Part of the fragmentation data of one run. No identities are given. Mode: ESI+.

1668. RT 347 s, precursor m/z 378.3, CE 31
Ion m/z: 347.3 345.1 359.3 361.3 346.3 317.2 360.4 335.0 331.2 378.6
rel. int.: 100 92 79 70 63 29 28 27 26 26

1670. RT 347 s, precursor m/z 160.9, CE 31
Ion m/z: 129.0 143.0
rel. int.: 100 4

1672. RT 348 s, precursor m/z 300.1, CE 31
Ion m/z: 283.2 282.6 267.1 271.0 281.1
rel. int.: 100 13 8 3 3

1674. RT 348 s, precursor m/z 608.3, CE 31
Ion m/z: 591.3 590.4 589.4 559.6 575.4 547.2 558.8 576.4
rel. int.: 100 45 11 10 7 3 3 3

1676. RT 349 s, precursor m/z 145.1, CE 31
Ion m/z: 85.1 127.0 86.2 103.1 99.1
rel. int.: 100 52 6 5 3

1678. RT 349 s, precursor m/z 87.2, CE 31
Ion m/z: 55.1 69.2 57.2
rel. int.: 100 84 11

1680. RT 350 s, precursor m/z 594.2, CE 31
Ion m/z: 577.0 289.0 432.9 360.9 216.7 561.5 504.9 562.5 535.2 288.3
rel. int.: 100 45 20 20 11 11 11 8 8 7

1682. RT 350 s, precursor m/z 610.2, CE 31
Ion m/z: 591.2 592.2 355.1 593.2 267.0 356.2 281.1 560.5 577.1 559.4
rel. int.: 100 92 58 20 13 8 7 5 4 4

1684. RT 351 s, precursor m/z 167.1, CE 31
Ion m/z: 135.0 120.1 152.9 149.2
rel. int.: 100 7 3 3

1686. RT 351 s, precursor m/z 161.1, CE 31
Ion m/z: 129.1 143.1
rel. int.: 100 3

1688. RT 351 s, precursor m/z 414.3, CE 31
Ion m/z: 371.2 301.1 369.2 381.2 295.3 385.0 395.2 383.2 302.2 353.1
rel. int.: 100 92 54 29 27 26 23 20 19 16

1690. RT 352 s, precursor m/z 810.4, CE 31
Ion m/z: 289.2 793.1 432.9 504.9 288.5 361.0 576.9 648.9 721.1 504.1
rel. int.: 100 100 73 57 45 45 44 36 23 21

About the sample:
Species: Rattus norvegicus
Instrument: Thermo Q Exactive Orbitrap
Material: brain tissue
Method: positive mode, reversed phase C18-PFP
Run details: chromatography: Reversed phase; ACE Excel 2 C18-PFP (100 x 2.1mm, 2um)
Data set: Cocaine administration and withdrawal
Accession: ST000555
